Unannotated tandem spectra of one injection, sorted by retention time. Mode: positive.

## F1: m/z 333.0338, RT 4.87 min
strong (>30%): 215.1263 251.1045 253.1016
medium (5-30%): 147.0567 149.0728 172.1034 173.1115 216.1311 252.1102 297.0564 331.0333 333.0305
weak (<5%): 117.9706 119.0613 131.0611 133.0777 144.0710 145.0762 156.0728 157.0787 160.9022 170.0880 171.0596 171.0956 234.9222 254.1079 296.0602 318.2326

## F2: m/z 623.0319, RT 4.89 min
strong (>30%): 477.9848 540.0037 623.0317
medium (5-30%): 289.9305 331.9439 351.9499 393.9625 413.9695 415.9650 455.9815 457.9773 475.9904 541.0073 558.0153
weak (<5%): 269.9239 291.9259 333.9398 395.9606

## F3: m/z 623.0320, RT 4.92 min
strong (>30%): 540.0045 623.0317
medium (5-30%): 331.9425 351.9492 393.9630 413.9724 415.9655 455.9822 475.9891 477.9851 541.0062 558.0150
weak (<5%): 289.9312 457.9776

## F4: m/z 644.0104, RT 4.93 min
strong (>30%): 336.2401
medium (5-30%): 304.8941 337.2485 517.0898 602.0223 644.0070
weak (<5%): 208.0871 272.9771 342.1972 370.2217 545.6256 628.4423

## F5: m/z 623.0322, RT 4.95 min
strong (>30%): 540.0045 623.0319
medium (5-30%): 331.9427 393.9651 413.9700 415.9677 455.9832 475.9890 477.9853 541.0057 558.0151
weak (<5%): 269.9220 289.9304 353.9458 457.9784 478.9838

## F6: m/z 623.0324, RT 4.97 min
strong (>30%): 477.9857 540.0046 623.0317
medium (5-30%): 331.9444 351.9518 393.9639 413.9703 415.9659 455.9830 475.9889 541.0085 558.0148
weak (<5%): 125.9666 269.9250 289.9310 329.9496 333.9405 353.9466 395.9592 457.9793 478.9823

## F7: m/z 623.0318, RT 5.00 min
strong (>30%): 540.0035 623.0319
medium (5-30%): 289.9306 331.9443 351.9513 393.9623 413.9708 415.9666 455.9828 457.9802 475.9886 477.9847 541.0070 558.0141
weak (<5%): 353.9461 559.0197

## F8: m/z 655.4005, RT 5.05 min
strong (>30%): 336.2407 337.2448
medium (5-30%): 149.0744 243.1258 655.3969
weak (<5%): 107.0573 109.0379 119.0592 186.1231 187.0560 200.1340 203.1208 283.1546 286.1817 295.1544 307.1989 312.1942 315.2061 332.1585 338.2524 339.2403 343.2193 428.8309 565.3422

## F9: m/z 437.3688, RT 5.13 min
strong (>30%): 385.3044 386.3074 402.3295 403.3160
medium (5-30%): 81.0398 93.0418 95.0587 107.0595 109.0753 119.0596 121.0770 123.0898 131.0617 133.0756 135.0931 145.0770 147.0948 171.0982 185.1143 187.1275 199.1286 357.3043 359.3232 367.2910 368.2969 384.3168 404.3222 420.3396

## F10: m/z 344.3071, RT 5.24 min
strong (>30%): 266.2708
medium (5-30%): 95.0573 254.2663 267.2759 284.2820 326.2921
weak (<5%): 70.0352 81.0411 96.0608 105.0438 109.0715 123.0936 171.0944 188.8999 226.2327 229.9198 240.2501 255.2697 285.2846 308.2920

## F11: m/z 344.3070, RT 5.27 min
strong (>30%): 266.2717
medium (5-30%): 83.0559 95.0569 156.1500 171.0116 188.9027 267.2739 284.2811
weak (<5%): 212.2186 342.2073

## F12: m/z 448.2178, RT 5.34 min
strong (>30%): 446.3786
medium (5-30%): 221.0171 222.0302 236.1329 311.1670 329.1174 445.3090

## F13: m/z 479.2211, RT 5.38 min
strong (>30%): 433.1867 449.1599 451.1986
medium (5-30%): 379.1561 380.1567 385.1686 395.1235 395.2058 397.1652 398.1668 409.1073 411.1249 413.1360 413.2167 415.1790 416.1797 434.1918 435.1925 450.1669 452.2020 453.2061 454.1644 472.1811 474.2148 475.2131
weak (<5%): 431.1499 438.1873 456.2063

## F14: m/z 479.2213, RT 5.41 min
strong (>30%): 379.1545 415.1760 433.1869 449.1612 451.1985
medium (5-30%): 377.1964 395.1259 395.2090 396.2108 397.1667 398.1647 409.1101 411.1230 413.1409 414.1340 416.1796 431.1509 434.1932 435.1858 452.2017 453.1977 454.1658 456.2040 474.2139 475.2194 477.2393
weak (<5%): 341.0410 472.1774

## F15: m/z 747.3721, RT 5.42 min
strong (>30%): 385.1707
medium (5-30%): 386.1751 387.1714 403.1831 747.3715

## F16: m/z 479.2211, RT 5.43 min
strong (>30%): 397.1646 415.1764 433.1879 449.1613 451.1978
medium (5-30%): 379.1542 380.1609 385.1630 391.1019 393.1091 395.1268 395.2053 398.1671 406.1654 411.1216 412.1281 413.1402 416.1848 429.1378 431.1503 432.1600 433.1414 434.1947 435.1829 450.1599 452.2028 457.2039 474.2172

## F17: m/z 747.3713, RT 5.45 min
strong (>30%): 385.1720 747.3710
medium (5-30%): 386.1746 387.1703
weak (<5%): 403.1824 411.2096

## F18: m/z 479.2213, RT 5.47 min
strong (>30%): 411.1233 415.1757 433.1874 449.1587 451.1979
medium (5-30%): 130.9784 272.9652 377.1953 379.1543 380.1550 395.1294 395.2095 396.1259 397.1646 409.1011 413.1333 416.1745 429.1341 431.1436 434.1897 435.1855 451.1583 452.2012 453.1711 456.2008 457.2117 474.2182 475.2154

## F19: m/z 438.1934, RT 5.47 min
strong (>30%): 397.1647 415.1771 433.1867
medium (5-30%): 105.0429 137.9973 155.0658 211.1117 240.9706 258.9842 265.1306 276.9939 331.2040 359.1858 379.1558 380.1548 389.0799 395.1289 395.2043 398.1642 406.1772 415.6817 416.1765 424.1739 434.1886 435.1973

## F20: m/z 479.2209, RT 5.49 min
strong (>30%): 415.1785 433.1883 449.1603 451.2021
medium (5-30%): 359.1927 377.1917 379.1563 380.1488 385.1698 393.1109 395.1234 395.2028 397.1619 398.1689 409.1050 411.1251 412.1223 413.1361 416.1798 431.1481 434.1841 435.1806 450.1602 452.2066 453.1943 456.2069 457.2108 474.2189

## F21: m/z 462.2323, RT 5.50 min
strong (>30%): 207.0006 278.1959 415.1751 433.1885
medium (5-30%): 208.0040 208.9982 279.1996 379.1543 397.1663 416.1797 434.1922 451.2001
weak (<5%): 380.1534 398.1707 435.1886 452.2027

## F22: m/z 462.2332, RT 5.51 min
strong (>30%): 207.0006 278.1960 433.1883
medium (5-30%): 208.0037 208.9982 279.1999 379.1536 397.1665 415.1765 434.1921 451.1977
weak (<5%): 149.0373 225.0123 398.1665 416.1830 417.1767

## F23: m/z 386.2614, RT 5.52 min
strong (>30%): 103.0260 135.0564 148.0528 149.0379 150.0681 190.0691
medium (5-30%): 79.0239 93.0413 105.0446 111.0888 119.0599 121.0395 122.0753 132.0572 133.0410 156.0718 159.0642 160.0983 164.0499 175.0931 188.9022 195.1548 244.1187 258.1305 354.2296 355.2386 356.2461 386.2642

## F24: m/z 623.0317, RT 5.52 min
strong (>30%): 477.9849 540.0039 623.0320
medium (5-30%): 331.9437 351.9507 393.9644 413.9719 415.9657 455.9830 457.9789 475.9908 541.0062 558.0164
weak (<5%): 289.9307

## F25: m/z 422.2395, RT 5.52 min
strong (>30%): 135.0562 148.0531 149.0358 150.0692 166.0218 184.0337 386.2608 415.1770
medium (5-30%): 93.0410 103.0275 120.0557 121.0399 130.0401 132.0582 133.0418 165.0108 167.0243 168.0172 186.0297 195.1546 202.0688 326.2381 354.2341 356.2483 379.1522 385.1674 397.1660 416.1785

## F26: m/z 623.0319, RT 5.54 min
strong (>30%): 477.9848 540.0042 623.0317
medium (5-30%): 289.9312 331.9446 351.9519 393.9633 413.9704 415.9653 455.9834 457.9780 475.9894 541.0087 558.0151
weak (<5%): 269.9240 329.9474 353.9471 395.9598 478.9843 559.0192

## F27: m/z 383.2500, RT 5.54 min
strong (>30%): 91.0251 93.0392 105.0419 107.0579 119.0587 121.0754 123.0536 131.0616 133.0775 142.0540 143.0621 145.0786 147.0571 147.0937 148.0630 151.0536 157.0797 159.0946 161.0743 165.0707 185.0060 185.1138 189.1087 203.1258 221.1377
medium (5-30%): 149.0736 155.0626 171.0968

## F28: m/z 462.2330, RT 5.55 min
strong (>30%): 397.1650 415.1752 433.1869
medium (5-30%): 207.0021 278.1970 379.1521 398.1676 416.1804 417.1801 434.1907 435.1888 451.1962
weak (<5%): 208.9979 380.1555 399.1635 406.1704 415.6791 419.1644 452.2051

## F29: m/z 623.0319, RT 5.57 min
strong (>30%): 477.9846 540.0035 623.0318
medium (5-30%): 289.9315 331.9435 351.9504 393.9637 413.9717 415.9665 455.9829 457.9783 475.9895 541.0065 558.0150
weak (<5%): 269.9232 353.9473 373.9547 478.9813

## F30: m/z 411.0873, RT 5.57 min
strong (>30%): 411.0863
weak (<5%): 223.0207 224.0184 224.0424 225.0271 227.0259 301.0432

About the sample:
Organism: Cyanobacteria
Mass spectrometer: maXis
Study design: Cyanobacteria crude extracts and solid-phase extraction (SPE) fractions were analysed by LC-MS/MS for molecular networking. The runs include extracts, fractions, pooled QC and methanol blanks, with no designed comparison between conditions.
Run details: method: C18 reversed phase, ESI, maXis Q-TOF
Data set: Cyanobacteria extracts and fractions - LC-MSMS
